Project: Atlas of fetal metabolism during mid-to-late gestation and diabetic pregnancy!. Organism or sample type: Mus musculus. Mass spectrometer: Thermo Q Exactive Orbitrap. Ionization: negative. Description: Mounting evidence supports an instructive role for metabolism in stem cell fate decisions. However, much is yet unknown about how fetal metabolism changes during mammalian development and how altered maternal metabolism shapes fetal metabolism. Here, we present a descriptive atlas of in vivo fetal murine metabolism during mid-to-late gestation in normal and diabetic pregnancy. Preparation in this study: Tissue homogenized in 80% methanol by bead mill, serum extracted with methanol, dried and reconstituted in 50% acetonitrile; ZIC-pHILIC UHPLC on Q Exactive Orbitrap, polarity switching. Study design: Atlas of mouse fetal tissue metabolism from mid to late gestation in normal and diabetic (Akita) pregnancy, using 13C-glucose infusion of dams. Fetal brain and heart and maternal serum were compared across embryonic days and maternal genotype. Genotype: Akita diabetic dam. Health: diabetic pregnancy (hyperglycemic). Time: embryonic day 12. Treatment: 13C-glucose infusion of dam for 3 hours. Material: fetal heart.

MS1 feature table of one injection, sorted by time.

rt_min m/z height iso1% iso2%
15.09 209.090 1.3e4 - -
15.09 356.867 9.7e3 - -
15.15 222.914 2.5e5 - -
15.15 194.951 1.1e5 - -
15.15 354.878 4.9e4 - -
15.15 280.882 2.1e4 - -
15.15 240.889 2.0e4 - -
15.15 322.871 1.7e4 - -
15.15 304.860 1.6e4 - -
15.15 247.930 1.2e4 - -
15.15 202.918 1.1e4 - -
15.15 224.947 1.1e4 - -
15.15 213.185 9.9e3 - -
15.21 294.911 3.9e4 - -
15.21 272.019 3.7e4 - -
15.21 342.872 2.4e4 - -
15.21 206.911 1.8e4 - -
15.21 299.888 1.6e4 - -
15.21 227.915 1.6e4 - -
15.21 260.879 1.6e4 - -
15.27 312.011 8.6e4 - -
15.27 231.915 2.7e4 - -
15.27 276.901 2.3e4 - -
15.27 146.965 2.2e4 - -
15.27 320.890 1.8e4 - -
15.27 327.985 1.4e4 - -
15.27 260.892 9.9e3 - -
15.27 222.923 9.4e3 - -
15.32 460.843 1.7e4 - -
15.32 220.886 1.6e4 - -
15.32 332.873 1.5e4 - -
15.32 548.795 1.1e4 - -
15.38 246.929 8.1e4 - -
15.38 426.855 2.5e4 - -
15.38 235.904 2.0e4 - -
15.38 346.844 1.9e4 - -
15.38 420.850 1.1e4 - -
15.38 157.061 1.1e4 - -
15.38 282.910 9.6e3 - -
15.38 132.966 9.6e3 - -
15.44 204.912 2.4e5 - -
15.44 377.982 6.2e4 - -
15.44 234.944 4.3e4 - -
15.44 344.853 3.7e4 - -
15.44 271.908 2.6e4 - -
15.44 260.923 2.5e4 - -
15.44 382.864 1.7e4 - -
15.44 432.815 1.6e4 - -
15.44 429.837 1.6e4 - -
15.44 286.922 1.6e4 - -
15.44 326.851 1.5e4 - -
15.44 393.956 1.4e4 - -
15.44 442.831 1.4e4 - -
15.44 167.943 1.3e4 - -
15.44 464.810 1.3e4 - -
15.44 521.955 1.2e4 - -
15.44 312.875 1.1e4 - -
15.50 244.905 2.0e5 - -
15.50 328.879 1.6e5 - -
15.50 262.907 1.0e5 - -
15.50 224.915 1.0e5 - -
15.50 288.886 6.5e4 - -
15.50 312.902 3.6e4 - -
15.50 300.916 3.3e4 - -
15.50 410.824 3.0e4 - -
15.50 304.901 2.1e4 - -
15.50 300.903 2.0e4 - -
15.50 316.893 2.0e4 - -
15.50 337.879 1.7e4 - -
15.50 450.815 1.6e4 - -
15.50 246.904 1.6e4 - -
15.50 206.937 1.5e4 - -
15.50 248.927 1.4e4 - -
15.50 158.081 1.3e4 - -
15.50 366.843 1.2e4 - -
15.50 348.873 1.1e4 - -
15.50 267.892 1.0e4 - -
15.55 394.850 1.2e5 - -
15.55 264.908 8.2e4 - -
15.55 448.836 4.0e4 - -
15.55 330.880 3.7e4 - -
15.55 238.913 3.4e4 - -
15.55 417.975 3.2e4 - -
15.55 418.866 3.0e4 - -
15.55 335.883 2.9e4 - -
15.55 352.894 2.7e4 - -
15.55 368.869 2.6e4 - -
15.55 388.865 2.6e4 - -
15.55 318.888 2.3e4 - -
15.55 378.873 2.1e4 - -
15.55 239.929 2.0e4 - -
15.55 516.788 1.8e4 - -
15.55 356.001 1.6e4 - -
15.55 343.870 1.5e4 - -
15.55 320.874 1.4e4 - -
15.62 291.895 1.7e5 - -
15.62 311.891 1.4e5 - -
15.62 266.929 1.1e5 - -
15.62 332.901 8.4e4 - -
15.62 434.842 7.0e4 - -
15.62 500.813 6.3e4 - -
15.62 370.872 6.3e4 - -
15.62 436.844 6.0e4 - -
15.62 303.902 5.5e4 - -
15.62 250.920 4.4e4 - -
15.62 306.921 4.4e4 - -
15.62 458.827 3.8e4 - -
15.62 352.863 3.5e4 - -
15.62 292.908 3.4e4 - -
15.62 606.779 3.2e4 - -
15.62 338.884 2.9e4 - -
15.62 483.946 2.8e4 - -
15.62 405.846 2.5e4 - -
15.62 283.906 2.1e4 - -
15.62 426.838 1.8e4 - -
15.62 425.841 1.8e4 - -
15.62 527.972 1.2e4 - -
15.62 461.965 1.2e4 - -
15.67 344.877 1.7e5 - -
15.67 397.859 1.5e5 - -
15.67 364.873 1.4e5 - -
15.67 450.841 1.2e5 - -
15.67 417.855 1.1e5 - -
15.67 373.885 8.8e4 - -
15.67 372.893 8.7e4 - -
15.67 182.936 8.7e4 - -
15.67 556.805 8.5e4 - -
15.67 438.864 7.7e4 - -
15.67 523.819 7.7e4 - -
15.67 503.823 7.0e4 - -
15.67 419.866 6.7e4 - -
15.67 366.885 6.2e4 - -
15.67 356.884 6.0e4 - -
15.67 470.836 5.7e4 - -
15.67 409.867 5.7e4 - -
15.67 336.888 5.3e4 - -
15.67 258.909 4.8e4 - -
15.67 376.861 4.4e4 - -
15.67 670.755 3.5e4 - -
15.67 478.857 3.3e4 - -
15.67 432.858 2.6e4 - -
15.67 589.911 2.0e4 - -
15.67 171.077 1.8e4 - -
15.72 348.387 1.3e5 50 -
15.72 100.972 1.1e5 - -
15.72 609.788 7.3e4 - -
15.72 505.833 6.7e4 - -
15.72 576.801 6.0e4 - -
15.72 538.820 5.9e4 - -
15.72 452.851 5.2e4 - -
15.72 495.835 5.0e4 - -
15.72 694.762 4.4e4 - -
15.72 800.728 4.2e4 - -
15.72 641.776 3.9e4 - -
15.72 485.837 3.9e4 - -
15.72 482.827 3.4e4 - -
15.72 184.932 3.3e4 - -
15.72 472.849 2.8e4 - -
15.78 368.383 1.4e5 54 -
15.78 401.369 1.2e5 - -
15.78 838.056 7.3e4 - -
15.78 855.723 5.7e4 - -
15.78 758.752 5.1e4 - -
15.78 101.980 4.7e4 - -
15.78 91.638 4.2e4 - -
15.78 558.816 4.0e4 - -
15.78 788.734 4.0e4 - -
15.78 767.744 3.3e4 - -
15.78 716.755 3.2e4 - -
15.84 654.787 2.6e5 - -
15.84 791.738 2.2e5 - -
15.84 844.720 1.8e5 - -
15.84 908.705 1.8e5 - -
15.84 802.739 1.6e5 - -
15.84 453.849 1.6e5 - -
15.84 877.706 1.5e5 - -
15.84 683.438 1.3e5 - -
15.84 897.703 1.3e5 - -
15.84 696.775 1.2e5 - -
15.84 754.081 1.2e5 - -
15.84 789.403 1.2e5 - -
15.84 732.091 1.2e5 - -
15.84 860.045 1.1e5 - -
15.84 767.412 1.1e5 - -
15.84 707.769 1.1e5 - -
15.84 749.760 9.8e4 - -
15.84 760.750 9.3e4 - -
15.84 983.669 9.3e4 - -
15.84 613.297 8.8e4 117 -
15.84 601.804 8.4e4 - -
15.84 652.788 7.3e4 - -
15.84 866.714 7.0e4 - -
15.84 817.396 6.6e4 - -
15.84 950.687 6.6e4 - -
15.84 719.261 6.6e4 96 -
15.84 772.244 6.5e4 - -
15.84 895.366 6.4e4 - -
15.84 813.733 6.3e4 - -
15.84 686.275 6.2e4 - -
15.84 590.814 6.2e4 - -
